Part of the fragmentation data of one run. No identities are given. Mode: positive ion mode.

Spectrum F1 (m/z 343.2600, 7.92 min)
72.0775=8 | 121.1455=2 | 152.1847=3 | 164.1519=13 | 166.1772=4 | 181.1296=100 | 185.1336=3 | 186.1379=36 | 194.1459=22 | 195.1617=5 | 211.0154=7 | 212.2249=3 | 215.1660=2 | 229.1736=4 | 240.2206=3 | 243.0514=19 | 253.0702=3 | 259.2677=5 | 269.1216=5 | 270.1779=6 | 271.2640=31 | 277.2490=4 | 283.1410=6 | 287.2706=7 | 290.2658=22 | 294.2386=100 | 295.3603=7 | 297.2239=14 | 299.3210=5 | 307.3005=8 | 311.1313=10 | 312.9872=11 | 315.2819=4 | 325.2024=95 | 326.1249=12 | 326.9346=3

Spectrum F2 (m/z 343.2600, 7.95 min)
121.0340=2 | 152.0583=2 | 164.0599=10 | 166.0927=8 | 168.0578=2 | 175.0777=2 | 181.0984=100 | 181.8315=3 | 185.1550=3 | 186.1592=19 | 194.0894=12 | 195.1437=6 | 199.2170=2 | 208.2005=3 | 211.1224=11 | 240.2345=6 | 243.1013=19 | 259.0748=4 | 262.2165=3 | 269.1765=2 | 270.2191=5 | 271.1902=21 | 277.2357=4 | 278.3073=3 | 283.2185=3 | 286.9779=5 | 290.2354=18 | 294.1930=68 | 295.3565=13 | 297.1748=14 | 301.2306=2 | 311.1333=5 | 313.0353=13 | 315.1603=2 | 325.3260=81 | 326.2955=15

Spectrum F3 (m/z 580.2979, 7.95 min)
95.1250=4 | 128.1077=24 | 129.1117=11 | 130.9530=4 | 153.9387=4 | 157.1160=4 | 185.9986=4 | 208.1865=5 | 267.2918=5 | 317.7948=4 | 384.2927=5 | 395.1038=8 | 417.2231=5 | 433.1553=10 | 451.1681=100 | 480.1944=96 | 522.2406=31 | 545.3456=5 | 558.7649=5 | 562.3298=33

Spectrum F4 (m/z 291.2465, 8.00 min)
123.0830=5 | 125.1605=3 | 133.0816=5 | 145.0304=4 | 146.9977=3 | 149.8827=5 | 151.0830=25 | 154.1685=2 | 159.0773=2 | 161.1102=9 | 175.0367=5 | 176.0009=6 | 179.0635=4 | 185.2325=5 | 186.2009=4 | 193.2303=9 | 203.2133=18 | 205.1934=6 | 217.1025=4 | 229.1871=6 | 231.1841=6 | 233.0500=4 | 234.1561=4 | 235.0578=19 | 245.2477=14 | 255.2591=21 | 256.1816=11 | 257.2417=2 | 259.0423=8 | 261.2023=5 | 263.0263=29 | 263.7503=10 | 273.2510=100 | 274.3093=93 | 275.3248=2

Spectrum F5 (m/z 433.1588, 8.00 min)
147.1647=2 | 159.1253=2 | 187.1667=2 | 215.1263=10 | 223.0085=12 | 227.0458=3 | 245.0215=16 | 279.1103=36 | 321.0468=41 | 335.2808=6 | 377.1128=100 | 378.2699=3 | 387.2416=3 | 388.2518=12 | 415.3972=3

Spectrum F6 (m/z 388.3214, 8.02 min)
175.0171=9 | 176.0199=5 | 231.0797=6 | 232.0836=5 | 261.2238=6 | 275.0696=4 | 276.0729=5 | 278.2488=3 | 279.2325=2 | 331.1336=26 | 332.1366=100 | 371.2369=4

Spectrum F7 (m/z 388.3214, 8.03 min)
278.1775=50 | 294.0886=4 | 296.2048=30 | 325.2097=4 | 331.0522=13 | 332.1080=49 | 332.9456=2 | 343.1657=100 | 370.1706=2 | 371.1743=9

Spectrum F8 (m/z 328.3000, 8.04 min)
98.9852=100 | 99.1255=11 | 115.9852=10 | 124.1320=11 | 129.0645=12 | 147.1170=11 | 175.8117=14 | 244.1537=15 | 277.7776=12 | 322.3055=12

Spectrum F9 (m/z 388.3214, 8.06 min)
278.1808=46 | 294.2856=4 | 296.2358=40 | 325.1632=4 | 331.1072=16 | 332.0884=58 | 333.1992=3 | 341.4057=2 | 343.1788=100 | 370.3191=4 | 371.2558=11

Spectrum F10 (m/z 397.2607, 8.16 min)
139.0552=7 | 171.1691=8 | 213.0545=10 | 222.9867=16 | 236.8967=5 | 239.2617=4 | 241.0983=5 | 243.1492=4 | 247.1410=6 | 253.2617=7 | 265.1260=12 | 267.1672=5 | 271.2372=4 | 281.0924=4 | 285.2671=17 | 299.1564=8 | 309.1910=13 | 311.0367=7 | 312.1232=18 | 323.1113=5 | 325.1567=98 | 326.1873=5 | 337.2570=16 | 339.2513=20 | 347.1777=9 | 351.1948=27 | 352.3024=28 | 353.1496=8 | 354.3235=5 | 361.2360=55 | 362.1804=15 | 365.1918=49 | 379.2219=100 | 380.3158=5

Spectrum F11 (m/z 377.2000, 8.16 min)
117.0110=1 | 223.0538=1 | 244.9993=1 | 285.1487=3 | 301.1800=2 | 321.0312=3 | 345.1705=31 | 359.1860=21 | 377.1969=100

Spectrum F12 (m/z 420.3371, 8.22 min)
343.3229=2 | 357.2567=100 | 374.3073=2 | 375.3527=43 | 376.0496=3 | 402.1455=5 | 403.1838=14

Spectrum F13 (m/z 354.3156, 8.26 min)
103.0523=66 | 175.0415=43 | 238.2480=6 | 266.7836=16 | 269.0581=3 | 273.9760=2 | 277.2226=2 | 278.1977=3 | 280.2974=2 | 281.1452=4 | 291.1781=10 | 294.0958=6 | 296.2932=2 | 308.0851=3 | 309.2142=35 | 318.1590=4 | 322.2393=6 | 327.1394=6 | 336.1145=25 | 337.1303=100 | 345.2695=3 | 346.2243=2

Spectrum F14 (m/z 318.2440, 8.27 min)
99.0707=4 | 108.0343=3 | 109.0262=10 | 128.8714=3 | 136.1074=13 | 156.2010=8 | 183.1687=24 | 192.2324=4 | 200.0695=4 | 208.9788=4 | 215.1516=6 | 232.1648=7 | 244.2008=8 | 245.2515=5 | 249.9973=5 | 272.1607=8 | 273.2283=9 | 274.2595=4 | 276.2734=9 | 290.2720=3 | 300.2838=94 | 301.2278=100

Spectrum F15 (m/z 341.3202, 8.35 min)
181.1143=2 | 197.2400=5 | 251.2500=3 | 253.1354=6 | 267.1135=14 | 269.2045=100 | 278.2396=8 | 285.1219=10 | 287.1758=7 | 296.3191=3 | 305.2869=4 | 309.2359=5 | 323.2486=73 | 324.2628=4

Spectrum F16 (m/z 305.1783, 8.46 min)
113.1303=2 | 133.0686=10 | 151.1649=56 | 161.1538=3 | 171.1114=5 | 177.2150=4 | 188.1006=3 | 191.1389=3 | 199.1432=9 | 201.1818=5 | 203.1873=5 | 211.2141=6 | 215.1839=3 | 217.1286=9 | 219.1071=5 | 220.0310=3 | 221.0952=3 | 227.2357=6 | 231.1571=6 | 233.1301=11 | 242.2256=2 | 243.2804=9 | 245.0934=40 | 246.2840=4 | 247.2244=5 | 248.2465=4 | 249.2021=31 | 255.1573=8 | 256.3153=3 | 259.2600=23 | 261.3102=3 | 263.1693=13 | 270.2360=3 | 273.2264=12 | 287.1740=100 | 288.2361=10

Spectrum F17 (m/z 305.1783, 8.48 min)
89.0849=4 | 109.1172=2 | 133.1031=5 | 149.1328=2 | 151.1183=52 | 159.1048=2 | 185.1971=6 | 187.2086=3 | 193.1600=7 | 209.1839=3 | 211.1246=11 | 215.1299=6 | 217.1710=9 | 219.1976=5 | 221.1804=4 | 223.1359=4 | 227.1974=2 | 231.0983=4 | 233.1599=3 | 237.1461=2 | 241.8630=5 | 243.2007=14 | 245.2477=35 | 247.0947=5 | 249.1245=33 | 255.1345=7 | 259.2719=19 | 262.1248=2 | 263.1483=20 | 269.2132=2 | 273.1775=8 | 276.2222=3 | 277.2419=12 | 287.2344=100 | 288.2228=18

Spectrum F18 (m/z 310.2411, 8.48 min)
115.0401=28 | 116.0434=9 | 133.1024=3 | 165.0560=5 | 166.0597=4 | 179.1082=2 | 180.1120=4 | 193.1241=5 | 194.1273=9 | 197.0828=3 | 198.0859=3 | 204.1122=3 | 221.1194=26 | 222.1226=75 | 250.1906=6 | 253.1459=30 | 254.1491=100 | 260.1759=3 | 264.2063=3 | 274.1327=3 | 275.2031=4 | 278.1861=14 | 292.2040=2 | 293.2143=7

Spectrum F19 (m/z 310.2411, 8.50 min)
115.0217=11 | 116.0749=2 | 162.0892=3 | 193.1016=3 | 194.0528=6 | 221.0569=24 | 222.0616=54 | 232.1580=4 | 250.2141=2 | 253.1021=35 | 254.1041=100 | 260.1560=6 | 264.1531=22 | 274.2372=4 | 275.2326=6 | 276.9915=7 | 278.1516=70 | 282.1729=2 | 292.1807=71 | 293.1785=17

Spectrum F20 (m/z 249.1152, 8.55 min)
119.1048=2 | 135.0722=3 | 137.1653=2 | 161.1694=2 | 175.1055=2 | 176.1651=2 | 193.1163=17 | 203.2110=4 | 207.0890=3 | 213.0925=4 | 217.0201=100 | 221.1535=12 | 231.1253=35

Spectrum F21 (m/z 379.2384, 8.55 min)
90.0817=4 | 137.0963=4 | 219.1753=6 | 231.1058=4 | 236.1267=11 | 254.2550=4 | 286.1918=9 | 298.2271=19 | 316.2398=15 | 326.2269=9 | 332.2198=5 | 344.2336=100 | 347.1780=11 | 361.1896=11 | 362.2442=35

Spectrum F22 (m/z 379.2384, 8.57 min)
161.0523=3 | 163.1180=25 | 219.1971=89 | 221.1156=3 | 228.9415=3 | 236.1698=4 | 241.1933=6 | 249.1212=2 | 249.8847=3 | 265.0474=4 | 277.1066=3 | 281.2403=3 | 291.2662=2 | 306.1022=100 | 307.3008=3 | 308.3035=3 | 309.1401=2 | 315.1319=2 | 319.2344=9 | 320.1603=2 | 321.3648=3 | 323.1803=4 | 332.2945=3 | 333.1283=5 | 336.0300=3 | 337.3028=4 | 343.3238=6 | 344.3076=79 | 346.1969=2 | 347.1960=19 | 348.3009=5 | 361.2318=57 | 362.1854=68 | 363.0526=3 | 370.8910=15 | 379.2376=19

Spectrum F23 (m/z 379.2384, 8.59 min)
163.0857=22 | 219.1339=68 | 221.2159=2 | 223.2045=2 | 234.9040=3 | 241.1230=5 | 249.9169=5 | 255.2026=2 | 271.1202=2 | 301.1443=3 | 305.3746=5 | 306.1137=100 | 306.9962=4 | 315.3829=2 | 316.2947=3 | 319.1932=6 | 332.2595=3 | 333.3174=8 | 335.2794=7 | 336.0534=3 | 337.0512=4 | 343.3065=9 | 344.1956=78 | 344.9796=2 | 347.1503=22 | 348.2921=2 | 351.3410=2 | 361.1845=43 | 362.1476=79 | 370.7259=5

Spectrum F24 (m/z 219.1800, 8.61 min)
93.0766=3 | 133.1790=6 | 135.0993=14 | 135.9831=3 | 137.0244=5 | 140.9611=100 | 141.9791=3 | 145.1021=6 | 147.1478=8 | 149.0695=5 | 152.9689=10 | 163.1600=34 | 173.1055=15 | 175.2014=3 | 177.1890=32 | 178.0908=2 | 183.1420=10 | 191.2383=43 | 201.1779=44 | 202.1586=4

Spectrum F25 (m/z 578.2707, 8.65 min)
128.1370=10 | 369.2084=8 | 372.1246=2 | 451.3043=3 | 520.2443=18 | 522.3268=24 | 533.3650=5 | 560.3055=100 | 561.2208=8

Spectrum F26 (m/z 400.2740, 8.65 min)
98.9852=5 | 170.1556=33 | 189.0635=5 | 199.0747=22 | 200.0782=13 | 213.0565=23 | 214.0600=22 | 214.1822=100 | 218.0113=6 | 221.1192=13 | 250.9912=4 | 276.9161=5 | 339.3045=47 | 347.0623=4 | 372.2102=4 | 393.9207=4

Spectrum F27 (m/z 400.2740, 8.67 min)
199.1051=8 | 211.1107=5 | 214.1930=31 | 225.1910=2 | 256.2780=6 | 267.0312=19 | 277.1892=5 | 299.1300=44 | 300.2358=100 | 310.1014=3 | 313.1595=5 | 315.1943=3 | 319.3227=2 | 322.0273=4 | 323.1179=58 | 323.9884=2 | 337.2585=16 | 339.4084=30 | 340.1645=4 | 340.7783=2 | 344.3073=5 | 346.4147=3 | 351.4009=3 | 353.2639=4 | 354.3337=6 | 355.4335=29 | 356.3174=4 | 362.8297=4 | 365.2982=2 | 366.7873=2 | 368.2909=65 | 370.7494=2 | 382.3065=69 | 383.3065=18

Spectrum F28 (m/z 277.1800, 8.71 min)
107.1432=3 | 123.1497=5 | 135.0887=6 | 137.1083=21 | 141.1281=10 | 149.1810=7 | 151.1417=3 | 153.1673=2 | 157.0182=3 | 160.1037=2 | 161.1447=10 | 165.1736=11 | 167.2097=2 | 175.1940=5 | 176.1934=3 | 177.1828=3 | 179.2140=15 | 181.2123=3 | 193.1252=55 | 199.1651=3 | 201.2285=2 | 203.1907=10 | 207.2025=6 | 217.2155=7 | 221.2013=32 | 231.2640=20 | 235.2431=9 | 241.2583=28 | 242.2464=16 | 245.2683=12 | 247.2212=2 | 249.2692=25 | 259.1953=100 | 260.3008=66 | 261.2133=3 | 274.1924=2

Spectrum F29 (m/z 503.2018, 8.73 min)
135.0218=3 | 313.1226=3 | 315.0422=17 | 369.1860=4 | 391.0745=5 | 447.1375=100 | 503.2003=79

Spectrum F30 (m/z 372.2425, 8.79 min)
115.0816=6 | 129.0777=9 | 147.1317=5 | 148.1270=6 | 167.8235=4 | 171.0004=4 | 199.8122=5 | 209.2030=4 | 213.1957=14 | 227.1428=5 | 241.1005=5 | 242.2449=7 | 258.2781=4 | 259.3145=13 | 260.1659=28 | 263.0961=4 | 271.2848=6 | 281.3391=4 | 283.2926=8 | 291.2708=10 | 294.3487=4 | 309.3641=29 | 312.2256=28 | 316.1612=7 | 319.2477=5 | 322.9320=64 | 327.2385=50 | 327.9393=7 | 329.8861=7 | 336.2084=17 | 337.3351=13 | 340.0978=5 | 345.1978=4 | 354.1654=63 | 355.2310=100 | 356.0736=54

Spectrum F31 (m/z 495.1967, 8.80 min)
127.0167=10 | 175.0170=2 | 179.0484=11 | 181.0277=26 | 195.0433=8 | 209.0595=7 | 227.0488=5 | 239.0492=2 | 257.0596=3 | 283.1121=17 | 313.1228=45 | 339.1756=3 | 369.1862=87 | 383.0691=5 | 439.1324=100 | 439.2077=4 | 495.1952=90

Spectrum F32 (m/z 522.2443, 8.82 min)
112.1389=1 | 128.1083=1 | 134.1187=1 | 168.8928=1 | 201.8651=1 | 219.1760=2 | 244.7557=1 | 260.2686=1 | 303.1693=10 | 304.1718=2 | 328.0873=1 | 329.0868=1 | 369.1890=1 | 377.0903=1 | 383.4161=1 | 387.1968=4 | 395.1051=8 | 408.8297=1 | 424.4302=1 | 433.1571=4 | 451.1684=28 | 480.1953=13 | 522.2431=100

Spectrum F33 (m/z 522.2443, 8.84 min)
285.1292=2 | 303.1211=15 | 304.1981=3 | 328.1207=3 | 395.2222=2 | 411.4715=2 | 431.4535=2 | 432.3998=2 | 449.4763=4 | 450.9974=13 | 459.5235=3 | 462.3445=2 | 466.1512=3 | 477.4785=3 | 480.1638=84 | 480.8483=6 | 490.1426=3 | 493.2519=9 | 503.4856=5 | 504.2862=7 | 505.1397=15 | 513.9025=5 | 522.2411=100

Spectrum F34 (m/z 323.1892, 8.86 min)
123.1601=3 | 137.0216=2 | 151.1435=2 | 165.1010=3 | 167.0714=2 | 197.2267=3 | 211.2431=3 | 217.1949=2 | 221.2259=3 | 261.1800=3 | 263.2233=8 | 265.8231=3 | 267.2528=11 | 269.3123=12 | 277.2498=4 | 278.2816=46 | 281.2753=3 | 287.3191=13 | 288.2513=5 | 291.2167=19 | 293.1065=3 | 293.9330=3 | 305.2443=100 | 306.2403=23

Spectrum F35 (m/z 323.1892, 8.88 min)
139.1141=3 | 147.1426=2 | 163.1466=5 | 179.2160=2 | 195.1085=2 | 196.9869=4 | 203.1501=2 | 221.2231=2 | 235.1658=4 | 239.1119=2 | 249.3150=3 | 251.1415=4 | 261.2501=5 | 261.9596=3 | 263.2172=5 | 267.1537=14 | 269.2608=7 | 277.0535=8 | 278.2623=36 | 279.2031=4 | 282.1677=2 | 287.1537=8 | 288.2548=3 | 291.1409=12 | 292.1824=4 | 295.3022=3 | 305.1882=100 | 306.1695=28

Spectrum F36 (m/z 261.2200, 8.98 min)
121.1222=3 | 135.0999=9 | 147.1197=4 | 149.1512=11 | 153.1461=2 | 159.1764=4 | 161.0524=6 | 163.0782=17 | 173.0970=7 | 175.1332=2 | 177.1019=8 | 187.1940=5 | 189.1769=3 | 201.1524=3 | 215.1844=3 | 229.1037=5 | 233.1872=5 | 243.1719=100 | 244.0503=3

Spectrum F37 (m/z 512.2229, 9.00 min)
120.1390=3 | 171.1557=2 | 249.1571=3 | 273.0520=3 | 301.1632=4 | 311.2449=2 | 365.0221=4 | 380.1699=2 | 399.1702=2 | 407.2449=4 | 410.2361=3 | 413.1595=2 | 428.0903=3 | 430.0958=8 | 433.3422=3 | 449.4821=11 | 451.3843=6 | 453.4010=10 | 454.0332=5 | 454.9786=8 | 456.1701=2 | 457.0074=3 | 467.3741=23 | 468.1883=2 | 471.1575=3 | 476.4751=7 | 477.3543=10 | 480.1271=14 | 491.5609=4 | 493.4527=5 | 494.3062=35 | 495.2524=100 | 495.9756=3 | 503.5066=20 | 504.4407=4

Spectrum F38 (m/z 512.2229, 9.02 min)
175.1328=4 | 203.0452=3 | 262.8323=4 | 267.1378=3 | 296.2287=3 | 310.1398=3 | 324.2851=8 | 350.0478=8 | 353.2296=3 | 376.4342=3 | 380.2310=8 | 404.4511=4 | 413.3946=5 | 419.4091=4 | 421.4023=4 | 427.2192=7 | 438.4913=5 | 440.2892=3 | 448.7354=7 | 452.2866=7 | 456.4179=5 | 467.3470=22 | 468.2534=7 | 471.1796=17 | 476.3365=5 | 477.3916=10 | 480.3318=9 | 481.4385=3 | 493.4955=10 | 494.4595=41 | 495.3353=100 | 496.1004=4 | 503.2946=13 | 503.9350=11 | 505.6981=5 | 512.2260=13

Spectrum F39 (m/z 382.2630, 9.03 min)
102.0556=7 | 105.0726=7 | 127.0172=11 | 127.9222=7 | 128.0023=6 | 156.0070=5 | 175.0174=8 | 183.0375=100 | 195.0439=29 | 195.2415=7 | 199.0323=18 | 203.2461=5 | 217.0430=25 | 227.0486=16 | 233.1557=6 | 257.0599=75 | 323.2738=6 | 327.0797=34 | 340.1209=7 | 341.1823=10 | 355.1454=11 | 382.2657=35

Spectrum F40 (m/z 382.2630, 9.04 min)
161.1163=5 | 194.9528=4 | 251.1519=10 | 253.2896=5 | 255.2124=15 | 256.1546=5 | 257.0836=26 | 266.2281=5 | 269.1384=5 | 279.1937=8 | 293.2092=4 | 295.2504=7 | 297.1172=7 | 308.1668=4 | 309.3136=11 | 310.3637=4 | 313.2205=6 | 319.1768=20 | 322.1252=17 | 323.2237=19 | 327.0502=15 | 333.2109=5 | 337.2242=35 | 338.9889=10 | 339.9155=11 | 341.1602=8 | 346.2039=5 | 347.1747=15 | 348.1838=4 | 350.2197=14 | 351.2454=11 | 354.3055=7 | 364.2142=37 | 365.1597=100 | 366.2453=5 | 368.0306=4

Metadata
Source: Mus musculus
Acquired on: LTQ Orbitrap Velos
Preparation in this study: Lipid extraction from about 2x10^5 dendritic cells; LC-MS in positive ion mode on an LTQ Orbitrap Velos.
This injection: material: dendritic cells; treatment: mock inoculum; method: lipidomics, positive mode, LTQ Orbitrap Velos; time: 12 h
Project: Mouse dendritic cell lipidome response to wild-type West Nile virus (WNV-NY)
